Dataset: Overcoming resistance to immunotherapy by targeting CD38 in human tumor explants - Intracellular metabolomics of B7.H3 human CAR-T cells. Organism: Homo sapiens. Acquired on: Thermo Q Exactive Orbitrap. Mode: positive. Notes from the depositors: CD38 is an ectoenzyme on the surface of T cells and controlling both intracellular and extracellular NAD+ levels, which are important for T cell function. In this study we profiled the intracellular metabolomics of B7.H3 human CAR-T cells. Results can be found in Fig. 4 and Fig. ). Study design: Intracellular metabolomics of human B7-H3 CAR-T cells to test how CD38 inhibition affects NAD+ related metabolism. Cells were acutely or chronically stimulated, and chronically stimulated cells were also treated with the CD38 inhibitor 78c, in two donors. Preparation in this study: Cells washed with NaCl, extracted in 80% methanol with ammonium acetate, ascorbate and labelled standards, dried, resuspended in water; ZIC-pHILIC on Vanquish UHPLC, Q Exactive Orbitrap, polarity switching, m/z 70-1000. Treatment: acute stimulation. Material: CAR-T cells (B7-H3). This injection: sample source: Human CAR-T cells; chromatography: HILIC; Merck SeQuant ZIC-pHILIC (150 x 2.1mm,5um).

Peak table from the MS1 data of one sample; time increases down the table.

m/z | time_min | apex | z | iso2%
156.042 | 6.09 | 3.5e5 | - | -
174.124 | 6.13 | 3.1e5 | - | -
277.103 | 6.15 | 1.8e6 | 1 | -
90.066 | 6.15 | 1.2e6 | - | -
248.150 | 6.15 | 1.1e6 | - | -
228.098 | 6.15 | 1.0e6 | - | -
171.028 | 6.15 | 5.2e5 | - | -
113.035 | 6.15 | 3.3e5 | - | -
85.076 | 6.17 | 1.6e6 | - | -
103.087 | 6.17 | 5.3e5 | - | -
276.119 | 6.19 | 4.8e5 | - | -
331.114 | 6.21 | 7.2e5 | - | -
328.121 | 6.25 | 1.5e6 | - | -
239.087 | 6.25 | 7.1e5 | - | -
217.105 | 6.25 | 3.5e5 | - | -
146.060 | 6.25 | 3.3e5 | - | -
322.107 | 6.25 | 3.0e5 | - | -
185.056 | 6.27 | 1.0e6 | - | -
104.053 | 6.29 | 7.2e5 | - | -
155.075 | 6.29 | 5.2e5 | - | -
315.119 | 6.29 | 4.6e5 | - | -
157.097 | 6.31 | 1.5e6 | - | -
272.124 | 6.31 | 4.5e5 | - | -
281.080 | 6.31 | 3.4e5 | - | -
185.065 | 6.33 | 1.4e6 | - | -
140.045 | 6.33 | 9.4e5 | - | -
204.100 | 6.33 | 7.4e5 | - | -
107.066 | 6.33 | 6.9e5 | - | -
157.072 | 6.33 | 6.8e5 | - | -
153.114 | 6.33 | 5.2e5 | - | -
145.072 | 6.33 | 4.9e5 | - | -
282.120 | 6.33 | 4.6e5 | - | -
253.080 | 6.35 | 1.5e6 | 1 | -
126.075 | 6.35 | 9.7e5 | - | -
185.112 | 6.35 | 7.3e5 | - | -
229.099 | 6.35 | 6.9e5 | - | -
177.114 | 6.35 | 4.9e5 | - | -
203.094 | 6.37 | 6.4e5 | - | -
245.066 | 6.37 | 5.6e5 | - | -
203.095 | 6.37 | 5.6e5 | - | -
156.066 | 6.37 | 5.1e5 | - | -
203.116 | 6.37 | 3.5e5 | - | -
307.077 | 6.39 | 1.0e6 | - | -
156.066 | 6.39 | 5.2e5 | - | -
208.108 | 6.41 | 1.3e6 | - | -
118.123 | 6.45 | 2.1e6 | 1 | -
217.119 | 6.45 | 5.3e5 | - | -
273.108 | 6.46 | 1.1e6 | 1 | -
107.061 | 6.46 | 9.9e5 | - | -
149.071 | 6.46 | 9.2e5 | - | -
206.090 | 6.48 | 6.1e5 | - | -
90.092 | 6.50 | 6.9e5 | - | -
244.093 | 6.52 | 1.0e6 | - | -
263.124 | 6.52 | 5.2e5 | - | -
178.123 | 6.54 | 9.7e5 | 1 | -
147.077 | 6.54 | 5.7e5 | - | -
231.124 | 6.54 | 4.5e5 | - | -
232.082 | 6.56 | 1.6e6 | - | -
170.118 | 6.56 | 1.1e6 | 1 | -
230.103 | 6.56 | 5.3e5 | - | -
142.070 | 6.56 | 4.5e5 | - | -
216.098 | 6.58 | 3.5e5 | - | -
112.051 | 6.60 | 1.8e6 | - | -
189.087 | 6.62 | 2.0e6 | 1 | -
221.114 | 6.62 | 1.1e6 | - | -
297.108 | 6.62 | 4.9e5 | - | -
197.093 | 6.62 | 4.8e5 | - | -
261.108 | 6.64 | 5.6e5 | - | -
179.082 | 6.64 | 3.7e5 | - | -
204.135 | 6.66 | 6.6e5 | - | -
165.103 | 6.66 | 3.3e5 | - | -
177.087 | 6.72 | 8.7e5 | - | -
129.066 | 6.76 | 6.4e5 | - | -
128.954 | 6.78 | 1.6e6 | - | -
186.160 | 6.78 | 1.4e6 | 1 | -
152.057 | 6.78 | 1.4e6 | - | -
205.105 | 6.78 | 1.3e6 | - | -
225.135 | 6.78 | 1.2e6 | 1 | -
145.072 | 6.78 | 7.1e5 | - | -
249.135 | 6.78 | 6.2e5 | - | -
200.103 | 6.78 | 5.8e5 | - | -
133.072 | 6.78 | 4.8e5 | - | -
268.130 | 6.80 | 3.6e5 | - | -
267.145 | 6.80 | 3.0e5 | - | -
146.045 | 6.82 | 5.7e5 | - | -
200.053 | 6.84 | 6.2e5 | - | -
104.993 | 6.86 | 3.5e5 | - | -
148.097 | 6.88 | 7.3e5 | - | -
188.056 | 6.88 | 5.7e5 | - | -
134.081 | 6.88 | 3.8e5 | - | -
144.982 | 6.90 | 2.6e6 | - | -
187.108 | 6.90 | 2.3e6 | 1 | -
146.981 | 6.90 | 1.2e6 | - | -
203.139 | 6.90 | 8.0e5 | - | -
202.083 | 6.90 | 6.7e5 | - | -
225.087 | 6.90 | 5.8e5 | - | -
170.129 | 6.92 | 4.0e5 | - | -
157.134 | 6.92 | 3.7e5 | - | -
243.061 | 6.96 | 1.1e6 | 1 | -
183.124 | 6.96 | 1.0e6 | - | -
186.088 | 6.96 | 5.7e5 | - | -
129.103 | 6.96 | 5.1e5 | - | -
271.092 | 6.96 | 4.5e5 | - | -
140.002 | 6.96 | 3.3e5 | - | -
165.051 | 6.98 | 1.3e6 | - | -
196.004 | 6.98 | 1.1e6 | - | -
209.092 | 6.98 | 7.9e5 | - | -
276.119 | 6.98 | 7.5e5 | - | -
328.160 | 6.98 | 6.8e5 | - | -
236.065 | 6.98 | 4.9e5 | - | -
342.130 | 6.98 | 4.2e5 | - | -
218.114 | 6.98 | 4.2e5 | - | -
166.061 | 6.98 | 3.9e5 | - | -
147.092 | 6.98 | 3.8e5 | - | -
169.097 | 6.98 | 3.7e5 | - | -
367.087 | 6.98 | 3.4e5 | - | -
216.135 | 6.98 | 3.0e5 | - | -
125.035 | 7.00 | 1.3e6 | - | -
211.012 | 7.00 | 1.0e6 | - | -
181.029 | 7.00 | 9.3e5 | - | -
190.083 | 7.00 | 8.6e5 | - | -
164.092 | 7.00 | 4.5e5 | - | -
226.119 | 7.00 | 3.8e5 | - | -
280.139 | 7.03 | 2.1e6 | 1 | -
239.106 | 7.03 | 8.1e5 | - | -
331.064 | 7.03 | 5.3e5 | - | -
456.166 | 7.03 | 3.4e5 | - | -
262.129 | 7.05 | 1.1e6 | - | -
267.059 | 7.05 | 1.0e6 | - | -
300.057 | 7.05 | 7.8e5 | - | -
428.142 | 7.05 | 6.5e5 | - | -
244.129 | 7.05 | 5.5e5 | - | -
246.074 | 7.05 | 5.3e5 | - | -
362.146 | 7.05 | 5.1e5 | - | -
144.066 | 7.05 | 3.3e5 | - | -
267.109 | 7.05 | 3.2e5 | - | -
278.075 | 7.07 | 2.3e6 | - | -
286.104 | 7.07 | 1.9e6 | - | -
289.103 | 7.07 | 1.6e6 | 1 | -
124.063 | 7.07 | 1.4e6 | - | -
196.108 | 7.07 | 1.0e6 | - | -
317.098 | 7.07 | 9.5e5 | - | -
274.104 | 7.07 | 8.7e5 | - | -
259.093 | 7.07 | 8.1e5 | - | -
222.098 | 7.07 | 7.2e5 | - | -
162.076 | 7.07 | 7.1e5 | - | -
284.134 | 7.07 | 7.0e5 | - | -
126.055 | 7.07 | 6.4e5 | - | -
328.114 | 7.07 | 5.4e5 | - | -
227.067 | 7.07 | 5.3e5 | - | -
297.070 | 7.07 | 5.2e5 | - | -
107.061 | 7.07 | 5.0e5 | - | -
319.052 | 7.07 | 4.7e5 | - | -
296.098 | 7.07 | 4.7e5 | - | -
354.104 | 7.07 | 4.7e5 | - | -
108.068 | 7.07 | 4.6e5 | - | -
237.098 | 7.07 | 3.9e5 | - | -
303.119 | 7.07 | 3.7e5 | - | -
300.119 | 7.07 | 3.7e5 | - | -
192.051 | 7.07 | 3.6e5 | - | -
323.088 | 7.07 | 3.5e5 | - | -
193.009 | 7.07 | 3.0e5 | - | -
171.077 | 7.09 | 2.6e6 | - | -
130.050 | 7.09 | 2.5e6 | - | -
238.083 | 7.09 | 2.3e6 | 1 | -
154.050 | 7.09 | 2.3e6 | - | -
214.071 | 7.09 | 2.2e6 | 1 | -
339.130 | 7.09 | 2.1e6 | 1 | -
228.098 | 7.09 | 1.9e6 | - | -
149.071 | 7.09 | 1.7e6 | - | -
109.040 | 7.09 | 1.6e6 | - | -
220.082 | 7.09 | 1.6e6 | - | -
121.076 | 7.09 | 1.4e6 | - | -
322.104 | 7.09 | 1.2e6 | 1 | -
386.120 | 7.09 | 1.2e6 | 1 | -
274.140 | 7.09 | 1.2e6 | - | -
195.077 | 7.09 | 1.2e6 | - | -
273.072 | 7.09 | 1.1e6 | - | -
113.035 | 7.09 | 1.1e6 | - | -
391.088 | 7.09 | 1.0e6 | - | -
121.040 | 7.09 | 1.0e6 | - | -
295.115 | 7.09 | 8.9e5 | - | -
272.088 | 7.09 | 8.8e5 | - | -
316.114 | 7.09 | 8.7e5 | - | -
353.119 | 7.09 | 7.5e5 | - | -
298.104 | 7.09 | 7.3e5 | - | -
261.145 | 7.09 | 7.2e5 | - | -
327.130 | 7.09 | 6.5e5 | - | -
357.141 | 7.09 | 6.4e5 | - | -
243.098 | 7.09 | 6.4e5 | - | -
211.072 | 7.09 | 6.2e5 | - | -
328.103 | 7.09 | 6.0e5 | - | -
155.045 | 7.09 | 5.9e5 | - | -
467.181 | 7.09 | 5.7e5 | - | -
226.083 | 7.09 | 5.2e5 | - | -
194.066 | 7.09 | 4.9e5 | - | -
312.120 | 7.09 | 4.8e5 | - | -
338.099 | 7.09 | 4.5e5 | - | -
255.109 | 7.09 | 4.2e5 | - | -
224.077 | 7.09 | 4.1e5 | - | -
206.066 | 7.09 | 4.0e5 | - | -
341.098 | 7.09 | 3.9e5 | - | -
404.131 | 7.09 | 3.8e5 | - | -
337.114 | 7.09 | 3.8e5 | - | -
213.033 | 7.09 | 3.7e5 | - | -
378.115 | 7.09 | 3.6e5 | - | -
369.093 | 7.09 | 3.6e5 | - | -
140.034 | 7.09 | 3.6e5 | - | -
197.056 | 7.09 | 3.5e5 | - | -
298.054 | 7.09 | 3.4e5 | - | -
242.066 | 7.09 | 3.4e5 | - | -
271.104 | 7.09 | 3.4e5 | - | -
180.077 | 7.09 | 3.4e5 | - | -
359.109 | 7.09 | 3.3e5 | - | -
355.125 | 7.09 | 3.3e5 | - | -
313.103 | 7.09 | 3.1e5 | - | -
255.062 | 7.09 | 3.1e5 | - | -
272.076 | 7.09 | 3.1e5 | - | -
268.093 | 7.09 | 3.0e5 | - | -
239.067 | 7.11 | 8.2e5 | - | -
201.051 | 7.11 | 7.2e5 | - | -
194.093 | 7.11 | 6.6e5 | - | -
290.135 | 7.11 | 6.4e5 | - | -
260.124 | 7.11 | 5.8e5 | - | -
387.104 | 7.11 | 5.7e5 | - | -
174.076 | 7.11 | 5.3e5 | - | -
328.078 | 7.11 | 5.2e5 | - | -
241.082 | 7.11 | 4.6e5 | - | -
375.103 | 7.11 | 4.2e5 | - | -
315.119 | 7.11 | 4.2e5 | - | -
248.077 | 7.11 | 4.0e5 | - | -
151.087 | 7.11 | 3.9e5 | - | -
233.066 | 7.11 | 3.5e5 | - | -
274.080 | 7.11 | 3.4e5 | - | -
401.072 | 7.11 | 3.3e5 | - | -
293.098 | 7.11 | 3.2e5 | - | -
310.067 | 7.11 | 3.0e5 | - | -
158.045 | 7.11 | 3.0e5 | - | -
296.149 | 7.13 | 9.0e5 | - | -
179.043 | 7.13 | 7.1e5 | - | -
165.066 | 7.13 | 3.8e5 | - | -
181.061 | 7.13 | 3.5e5 | - | -
332.079 | 7.13 | 3.2e5 | - | -
197.045 | 7.13 | 3.2e5 | - | -
123.097 | 7.15 | 2.0e6 | - | -
171.040 | 7.15 | 6.5e5 | - | -
158.058 | 7.15 | 5.2e5 | - | -
76.088 | 7.15 | 3.6e5 | - | -
120.061 | 7.15 | 3.5e5 | - | -
126.104 | 7.15 | 3.2e5 | - | -
292.114 | 7.17 | 1.9e6 | - | -
282.084 | 7.17 | 7.4e5 | - | -
294.082 | 7.19 | 3.8e5 | - | -
299.119 | 7.19 | 3.1e5 | - | -
217.082 | 7.21 | 2.1e6 | 1 | -
325.065 | 7.21 | 8.4e5 | - | -
205.082 | 7.21 | 6.7e5 | - | -
203.067 | 7.21 | 5.0e5 | - | -
152.057 | 7.21 | 4.9e5 | - | -
133.061 | 7.21 | 3.0e5 | - | -
260.113 | 7.23 | 1.9e6 | - | -
84.045 | 7.23 | 1.9e6 | - | -
285.120 | 7.23 | 1.9e6 | 1 | -
194.085 | 7.23 | 1.2e6 | 1 | -
244.094 | 7.23 | 1.2e6 | - | -
85.029 | 7.23 | 9.0e5 | - | -
187.072 | 7.23 | 8.2e5 | - | -
177.066 | 7.23 | 5.3e5 | - | -
297.120 | 7.23 | 5.0e5 | - | -
182.056 | 7.23 | 4.7e5 | - | -
284.099 | 7.23 | 3.9e5 | - | -
187.144 | 7.23 | 3.9e5 | - | -
358.198 | 7.23 | 3.6e5 | - | -
306.082 | 7.23 | 3.4e5 | - | -
241.130 | 7.23 | 3.2e5 | - | -
103.039 | 7.25 | 1.6e6 | - | -
165.114 | 7.25 | 1.4e6 | - | -
233.113 | 7.25 | 1.1e6 | 1 | -
154.098 | 7.25 | 1.1e6 | - | -
156.102 | 7.25 | 9.0e5 | - | -
128.034 | 7.25 | 8.1e5 | - | -
146.081 | 7.25 | 6.1e5 | - | -
224.040 | 7.25 | 6.1e5 | - | -
73.076 | 7.25 | 4.9e5 | - | -
130.087 | 7.25 | 4.3e5 | - | -
288.119 | 7.25 | 3.9e5 | - | -
121.063 | 7.25 | 3.7e5 | - | -
98.071 | 7.25 | 3.2e5 | - | -
183.077 | 7.27 | 2.3e6 | 1 | -
294.133 | 7.27 | 3.0e5 | - | -
242.284 | 7.31 | 6.5e5 | - | -
116.037 | 7.31 | 4.0e5 | - | -
122.080 | 7.32 | 2.0e6 | - | -
122.088 | 7.32 | 1.3e6 | - | -
116.074 | 7.32 | 9.2e5 | - | -
90.055 | 7.32 | 8.8e5 | - | -
122.092 | 7.32 | 4.7e5 | - | -
122.100 | 7.32 | 4.1e5 | - | -
116.078 | 7.32 | 4.0e5 | - | -
122.072 | 7.32 | 3.9e5 | - | -
116.067 | 7.34 | 1.6e6 | - | -
122.120 | 7.34 | 7.2e5 | - | -
116.104 | 7.34 | 5.0e5 | - | -
269.125 | 7.34 | 4.5e5 | - | -
121.088 | 7.36 | 2.1e6 | - | -
158.093 | 7.36 | 1.4e6 | - | -
333.173 | 7.36 | 5.6e5 | - | -
230.086 | 7.36 | 5.4e5 | - | -
74.072 | 7.36 | 3.8e5 | - | -
257.149 | 7.36 | 3.1e5 | - | -
161.056 | 7.38 | 8.5e5 | - | -
117.068 | 7.38 | 8.2e5 | - | -
163.111 | 7.38 | 7.3e5 | - | -
327.159 | 7.38 | 4.3e5 | - | -
193.109 | 7.38 | 3.3e5 | - | -
160.097 | 7.40 | 8.9e5 | - | -
203.139 | 7.40 | 8.1e5 | - | -
122.078 | 7.42 | 8.1e5 | - | -
116.065 | 7.42 | 6.0e5 | - | -
378.154 | 7.46 | 1.1e6 | - | -
372.141 | 7.46 | 9.4e5 | - | -
184.061 | 7.48 | 1.7e6 | - | -
384.154 | 7.48 | 1.6e6 | 1 | -
378.140 | 7.48 | 1.1e6 | - | -
239.067 | 7.48 | 7.4e5 | - | -
381.137 | 7.48 | 7.0e5 | - | -
208.075 | 7.48 | 5.6e5 | - | -
269.074 | 7.50 | 7.8e5 | - | -
234.097 | 7.50 | 7.2e5 | - | -
193.061 | 7.50 | 3.9e5 | - | -
202.071 | 7.52 | 1.0e6 | - | -
278.077 | 7.52 | 7.5e5 | - | -
203.067 | 7.52 | 7.2e5 | - | -
295.033 | 7.52 | 5.9e5 | - | -
112.112 | 7.52 | 5.0e5 | - | -
208.113 | 7.52 | 3.7e5 | - | -
366.054 | 7.52 | 3.6e5 | - | -
192.087 | 7.52 | 3.6e5 | - | -
138.103 | 7.52 | 3.3e5 | - | -
199.072 | 7.54 | 1.5e6 | 1 | -
148.087 | 7.54 | 1.3e6 | - | -
189.124 | 7.54 | 4.2e5 | - | -
307.040 | 7.54 | 3.3e5 | - | -
172.108 | 7.56 | 7.7e5 | - | -
113.035 | 7.56 | 6.5e5 | - | -
448.178 | 7.56 | 3.6e5 | - | -
107.061 | 7.56 | 3.6e5 | - | -
168.113 | 7.56 | 3.5e5 | - | -
115.039 | 7.58 | 2.6e6 | - | -
150.103 | 7.58 | 9.7e5 | - | -
289.073 | 7.58 | 5.2e5 | - | -
124.087 | 7.59 | 2.2e6 | - | -
150.076 | 7.59 | 9.2e5 | - | -
167.106 | 7.59 | 6.6e5 | - | -
256.204 | 7.59 | 5.9e5 | - | -
122.072 | 7.59 | 5.9e5 | - | -
227.055 | 7.59 | 4.5e5 | - | -
153.090 | 7.59 | 3.3e5 | - | -
123.044 | 7.61 | 1.9e6 | - | -
140.082 | 7.61 | 1.3e6 | - | -
256.111 | 7.61 | 1.1e6 | - | -
123.079 | 7.61 | 1.1e6 | - | -
112.087 | 7.61 | 8.8e5 | - | -
246.061 | 7.61 | 5.5e5 | - | -
192.099 | 7.61 | 5.2e5 | - | -
142.134 | 7.61 | 4.8e5 | - | -
121.076 | 7.61 | 4.8e5 | - | -
308.134 | 7.61 | 3.0e5 | - | -
349.039 | 7.61 | 3.0e5 | - | -
147.044 | 7.63 | 1.2e6 | - | -
444.151 | 7.63 | 5.7e5 | - | -
154.061 | 7.63 | 5.7e5 | - | -
236.073 | 7.63 | 4.6e5 | - | -
194.113 | 7.63 | 3.9e5 | - | -
233.135 | 7.63 | 3.4e5 | - | -
454.178 | 7.65 | 1.9e6 | 1 | -
367.050 | 7.65 | 1.4e6 | 1 | -
119.049 | 7.65 | 1.3e6 | - | -
144.096 | 7.65 | 1.1e6 | - | -
173.082 | 7.65 | 1.0e6 | - | -
246.069 | 7.65 | 9.2e5 | - | -
132.066 | 7.65 | 8.5e5 | - | -
168.069 | 7.65 | 8.2e5 | - | -
129.092 | 7.65 | 6.0e5 | - | -
261.061 | 7.65 | 5.2e5 | - | -
366.140 | 7.65 | 5.0e5 | - | -
191.111 | 7.65 | 4.9e5 | - | -
287.135 | 7.65 | 4.7e5 | - | -
285.058 | 7.67 | 2.6e6 | 1 | -
229.155 | 7.67 | 2.4e6 | 1 | -
169.061 | 7.67 | 1.5e6 | - | -
303.082 | 7.67 | 1.3e6 | 1 | -
344.134 | 7.67 | 1.2e6 | 1 | -
230.066 | 7.67 | 8.5e5 | - | -
319.064 | 7.67 | 4.6e5 | - | -
389.032 | 7.67 | 3.4e5 | - | -
326.124 | 7.67 | 3.2e5 | - | -
172.061 | 7.69 | 6.0e5 | - | -
197.045 | 7.69 | 5.1e5 | - | -
128.071 | 7.69 | 5.0e5 | - | -
